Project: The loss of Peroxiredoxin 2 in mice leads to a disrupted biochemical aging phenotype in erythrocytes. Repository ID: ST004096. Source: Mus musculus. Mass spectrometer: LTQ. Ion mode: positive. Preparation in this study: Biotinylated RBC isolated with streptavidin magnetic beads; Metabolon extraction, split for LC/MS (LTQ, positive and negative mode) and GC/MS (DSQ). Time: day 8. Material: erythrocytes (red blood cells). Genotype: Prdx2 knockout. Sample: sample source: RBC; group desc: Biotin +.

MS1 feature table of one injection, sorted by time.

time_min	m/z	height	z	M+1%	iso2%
2.70	195.1	5.5e4	-	-	-
2.70	357.4	2.4e4	-	-	-
2.70	258.0	1.7e4	-	-	-
2.70	280.1	1.1e4	-	-	-
2.70	410.6	7.3e3	-	-	-
2.71	174.1	2.5e4	-	-	-
2.71	155.1	1.6e4	-	-	-
2.71	372.2	1.5e4	1	40	-
2.71	121.2	2.4e4	-	-	-
2.72	210.0	2.7e4	-	-	-
2.73	156.1	2.4e4	-	-	-
2.73	654.0	1.2e4	-	-	-
2.73	367.8	2.5e4	-	-	-
2.73	383.9	2.0e4	-	-	-
2.73	369.8	1.2e4	-	-	-
2.73	655.0	9.4e3	-	-	-
2.73	310.1	8.1e3	-	-	-
2.73	526.3	7.9e3	-	-	-
2.73	386.9	6.8e3	-	-	-
2.73	343.0	6.8e3	-	-	-
2.74	596.4	3.4e4	-	-	-
2.74	500.8	2.1e4	-	-	-
2.74	617.8	1.6e4	-	-	-
2.74	451.5	1.4e4	-	-	-
2.74	274.1	1.4e4	-	-	-
2.74	483.0	1.0e4	-	-	-
2.74	353.1	9.5e3	-	-	-
2.74	609.9	7.2e3	-	-	-
2.75	259.6	4.5e4	-	-	-
2.75	333.1	2.7e4	-	-	-
2.75	415.4	2.6e4	-	-	-
2.75	511.5	1.9e4	-	-	-
2.75	416.1	1.8e4	-	-	-
2.75	652.9	1.5e4	-	-	-
2.75	851.6	1.4e4	-	-	-
2.75	238.0	1.1e4	-	-	-
2.75	659.8	1.1e4	-	-	-
2.75	335.8	9.8e3	-	-	-
2.75	384.7	9.7e3	-	-	-
2.75	422.2	9.1e3	-	-	-
2.75	509.3	8.4e3	-	-	-
2.75	327.0	7.5e3	-	-	-
2.75	370.6	7.2e3	-	-	-
2.75	222.0	3.8e4	-	-	-
2.75	595.8	2.3e4	1	38	-
2.75	231.0	2.1e4	-	-	-
2.75	333.9	1.9e4	-	-	-
2.75	483.8	1.7e4	1	20	-
2.75	497.8	1.4e4	-	-	-
2.75	308.1	1.3e4	-	-	-
2.75	381.0	1.1e4	-	-	-
2.75	345.0	9.4e3	-	-	-
2.75	499.9	8.5e3	-	-	-
2.75	355.2	7.6e3	-	-	-
2.76	259.9	2.6e4	-	-	-
2.76	330.9	2.0e4	1	30	-
2.76	261.9	1.7e4	-	-	-
2.76	154.1	1.2e4	-	-	-
2.76	350.7	1.1e4	-	-	-
2.76	306.0	7.3e3	-	-	-
2.76	477.9	7.0e3	-	-	-
2.76	339.4	6.8e3	-	-	-
2.77	312.2	1.1e4	-	-	-
2.77	487.1	7.7e3	-	-	-
2.78	104.2	1.4e4	-	-	-
2.78	328.2	9.4e3	-	-	-
2.78	309.4	9.1e3	-	-	-
2.78	311.2	8.3e3	-	-	-
2.79	274.1	1.0e4	-	-	-
2.79	296.0	7.7e3	-	-	-
2.79	430.2	4.8e4	1	25	-
2.79	272.1	1.9e4	-	-	-
2.79	409.2	6.9e3	-	-	-
2.80	186.1	5.5e4	-	-	-
2.81	412.1	1.9e4	-	-	-
2.81	257.1	1.8e4	-	-	-
2.81	252.0	1.7e4	-	-	-
2.81	235.1	1.2e4	-	-	-
2.81	140.2	7.7e3	-	-	-
2.81	270.1	1.7e4	-	-	-
2.81	261.1	7.2e3	-	-	-
2.82	560.1	2.1e4	1	24	8
2.82	318.2	9.5e3	-	-	-
2.83	340.2	3.7e4	1	38	12
2.83	339.2	2.0e4	-	-	-
2.83	271.1	1.2e4	-	-	-
2.83	233.2	1.2e4	-	-	-
2.83	410.0	9.9e3	-	-	-
2.83	117.2	7.1e3	-	-	-
2.84	500.1	1.1e4	1	32	22
2.84	285.2	8.0e3	-	-	-
2.84	371.3	8.6e3	-	-	-
2.84	390.3	7.8e3	-	-	-
2.85	388.2	6.8e4	-	-	-
2.85	393.3	8.0e3	-	-	-
2.86	385.3	9.9e3	-	-	-
2.86	230.0	2.4e4	-	-	-
2.86	176.1	1.7e4	-	-	-
2.86	407.3	1.2e4	-	-	-
2.87	191.1	1.6e4	-	-	-
2.87	208.1	1.5e4	-	-	-
2.87	229.1	1.5e4	-	-	-
2.87	416.2	1.4e4	-	-	-
2.87	226.1	9.0e3	-	-	-
2.88	411.3	2.1e4	-	-	-
2.88	426.0	7.0e3	-	-	-
2.89	394.4	3.3e4	-	-	-
2.89	162.1	1.5e4	-	-	-
2.89	408.4	7.1e3	-	-	-
2.89	194.1	5.6e4	-	-	-
2.89	211.0	3.5e4	-	-	-
2.89	121.2	2.2e4	-	-	-
2.89	250.1	7.7e3	-	-	-
2.90	190.1	1.8e4	-	-	-
2.90	410.9	1.3e4	-	-	-
2.90	228.1	8.8e3	-	-	-
2.91	312.0	9.0e3	-	-	-
2.91	335.2	7.9e3	-	-	-
2.93	347.1	2.6e4	-	-	-
2.93	415.3	2.1e4	-	-	-
2.93	348.1	1.4e4	-	-	-
2.93	365.9	1.1e4	-	-	-
2.94	233.4	1.8e4	-	-	-
2.94	122.2	1.1e4	-	-	-
2.94	383.4	9.5e3	-	-	-
2.95	637.3	3.3e4	-	-	-
2.95	127.2	2.6e4	-	-	-
2.95	268.1	1.8e4	-	-	-
2.95	101.2	1.3e4	-	-	-
2.95	307.1	1.0e4	-	-	-
2.95	375.7	9.7e3	-	-	-
2.95	518.9	9.7e3	-	-	-
2.95	523.9	9.2e3	1	22	-
2.95	550.9	9.1e3	1	13	-
2.95	589.7	8.5e3	1	32	-
2.95	445.0	8.5e3	-	-	-
2.95	405.8	7.2e3	-	-	-
2.96	266.0	2.4e4	-	-	-
2.96	376.7	2.2e4	-	-	-
2.96	374.9	1.7e4	-	-	-
2.96	372.0	1.4e4	-	-	-
2.96	361.6	1.2e4	-	-	-
2.96	379.5	1.1e4	-	-	-
2.96	359.0	1.0e4	-	-	-
2.96	377.9	9.5e3	-	-	-
2.96	374.3	8.2e3	-	-	-
2.96	277.2	7.2e3	-	-	-
2.96	429.9	7.1e3	-	-	-
2.97	637.9	2.4e4	-	-	-
2.97	639.9	2.0e4	1	40	-
2.97	318.2	1.6e4	-	-	-
2.97	486.2	1.5e4	-	-	-
2.97	305.8	9.5e3	-	-	-
2.97	352.0	9.3e3	-	-	-
2.97	356.0	8.1e3	-	-	-
2.97	399.4	7.6e3	-	-	-
2.97	319.2	7.0e3	-	-	-
2.97	394.4	6.0e4	-	-	-
2.99	214.0	4.9e4	-	-	-
2.99	220.1	2.1e4	-	-	-
2.99	215.1	2.0e4	-	-	-
2.99	219.1	5.7e4	-	-	-
2.99	142.2	4.6e4	-	-	-
2.99	218.1	4.3e4	-	-	-
2.99	213.1	3.2e4	-	-	-
2.99	297.1	9.1e3	-	-	-
2.99	311.3	8.3e3	-	-	-
2.99	327.8	7.1e3	-	-	-
3.00	304.1	1.1e4	-	-	-
3.00	451.3	9.8e3	1	21	27
3.00	294.1	7.7e3	-	-	-
3.00	412.5	7.5e3	-	-	-
3.01	446.2	6.1e4	1	19	7
3.01	281.2	1.2e4	-	-	-
3.02	280.1	3.3e4	-	-	-
3.02	190.1	1.9e4	-	-	-
3.02	460.2	1.1e4	-	-	-
3.02	113.2	9.8e3	-	-	-
3.02	156.2	8.1e3	-	-	-
3.02	407.1	7.0e3	-	-	-
3.02	320.2	6.8e3	-	-	-
3.04	411.7	2.1e4	-	-	-
3.06	121.1	1.9e4	-	-	-
3.06	272.1	1.3e4	-	-	-
3.06	274.1	8.5e3	-	-	-
3.06	408.7	8.0e3	-	-	-
3.06	309.1	6.8e3	-	-	-
3.07	124.1	6.0e4	-	-	-
3.07	348.2	8.6e3	-	-	-
3.08	418.4	1.5e4	-	-	-
3.08	228.1	1.0e4	-	-	-
3.08	369.3	9.1e3	-	-	-
3.09	346.2	1.2e4	-	-	-
3.09	367.2	8.4e3	-	-	-
3.10	287.1	9.3e3	-	-	-
3.10	416.2	1.4e4	-	-	-
3.10	321.2	1.1e4	-	-	-
3.10	261.1	7.8e3	-	-	-
3.11	411.0	2.0e4	-	-	-
3.11	583.2	7.8e3	-	-	-
